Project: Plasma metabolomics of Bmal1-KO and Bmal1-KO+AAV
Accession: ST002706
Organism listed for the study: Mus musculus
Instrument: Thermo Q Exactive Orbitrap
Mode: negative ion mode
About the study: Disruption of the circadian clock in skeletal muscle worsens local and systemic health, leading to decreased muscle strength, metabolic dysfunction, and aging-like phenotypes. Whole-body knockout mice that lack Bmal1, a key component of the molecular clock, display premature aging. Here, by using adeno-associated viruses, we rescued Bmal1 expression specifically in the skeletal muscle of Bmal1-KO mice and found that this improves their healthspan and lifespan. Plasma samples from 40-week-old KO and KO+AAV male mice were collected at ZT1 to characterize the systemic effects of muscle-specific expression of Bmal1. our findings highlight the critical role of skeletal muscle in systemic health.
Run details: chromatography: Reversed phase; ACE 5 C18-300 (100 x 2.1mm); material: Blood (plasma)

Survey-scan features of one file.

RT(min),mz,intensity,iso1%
13.15,656.316,3.7e5,36
13.15,578.301,1.3e5,-
13.15,528.306,1.0e5,34
13.16,243.196,1.5e5,-
13.16,614.336,5.1e5,-
13.16,597.303,1.6e5,-
13.17,995.609,2.2e5,55
13.18,592.264,3.6e5,38
13.18,977.562,1.4e5,56
13.18,544.265,5.4e5,28
13.18,568.264,4.9e5,27
13.22,229.180,2.3e5,15
13.22,248.960,2.0e5,-
13.22,129.976,1.0e5,-
13.23,180.973,2.4e5,4
13.23,190.928,1.8e5,-
13.25,680.317,7.5e5,34
13.25,241.180,2.6e5,16
13.25,602.301,1.9e5,35
13.25,507.272,2.4e5,-
13.26,656.316,5.7e5,35
13.26,363.181,4.3e5,21
13.26,552.304,2.6e5,36
13.26,578.301,1.8e5,32
13.27,526.288,2.1e5,31
13.27,528.303,3.7e5,29
13.29,293.175,2.7e5,-
13.30,505.308,2.9e5,24
13.30,431.244,2.4e5,28
13.30,608.355,1.3e5,36
13.31,554.301,5.1e5,-
13.31,556.300,1.9e5,-
13.31,565.728,1.0e5,30
13.32,555.306,1.3e5,-
13.33,224.092,2.1e5,11
13.33,475.305,1.4e5,-
13.33,429.300,1.2e5,25
13.33,266.103,2.0e5,17
13.34,386.236,1.4e5,24
13.34,309.173,3.8e5,-
13.35,295.227,1.8e5,-
13.35,700.305,1.6e5,32
13.36,377.196,1.4e5,25
13.37,502.293,2.5e5,26
13.38,614.344,4.6e5,33
13.38,277.180,3.7e5,16
13.39,277.144,2.9e5,19
13.39,526.292,2.6e5,32
13.39,452.278,7.3e5,23
13.42,271.227,2.8e5,19
13.44,257.175,1.8e5,17
13.44,174.956,6.6e5,-
13.44,158.978,2.5e5,-
13.44,229.180,1.3e5,15
13.45,552.330,5.4e5,29
13.45,180.973,2.8e5,-
13.46,248.960,2.3e5,6
13.46,102.956,1.1e5,-
13.46,316.947,1.0e5,-
13.46,353.200,2.8e5,21
13.48,129.976,1.2e5,-
13.49,550.351,1.0e5,33
13.50,309.168,1.5e5,18
13.50,526.293,3.0e5,30
13.51,502.293,4.1e5,30
13.51,658.332,1.4e5,34
13.51,552.273,1.3e5,28
13.53,397.226,1.5e5,21
13.53,277.192,1.3e5,16
13.54,311.222,3.6e5,21
13.55,190.051,2.7e5,-
13.55,264.124,1.1e5,-
13.56,299.222,1.9e5,21
13.56,530.301,2.8e5,27
13.57,676.304,1.6e5,32
13.57,480.305,2.2e5,28
13.58,947.609,1.9e5,59
13.59,520.265,4.0e5,26
13.59,312.171,2.1e5,-
13.60,317.212,4.7e5,20
13.62,526.293,4.9e5,30
13.63,614.345,4.6e5,35
13.63,271.227,2.9e5,21
13.63,421.226,1.1e5,24
13.64,658.333,4.2e5,31
13.65,243.196,1.6e5,-
13.66,377.196,1.7e5,24
13.66,363.215,1.1e5,23
13.67,832.598,1.9e5,-
13.68,345.131,1.3e5,18
13.69,190.051,1.0e5,-
13.69,297.244,1.1e5,22
13.70,831.594,5.6e5,-
13.71,676.304,1.6e5,30
13.73,528.310,1.7e5,24
13.74,614.346,6.2e5,32
13.74,532.298,2.2e5,-
13.74,531.304,1.6e5,-
13.75,481.308,3.2e5,-
13.76,530.301,5.7e5,-
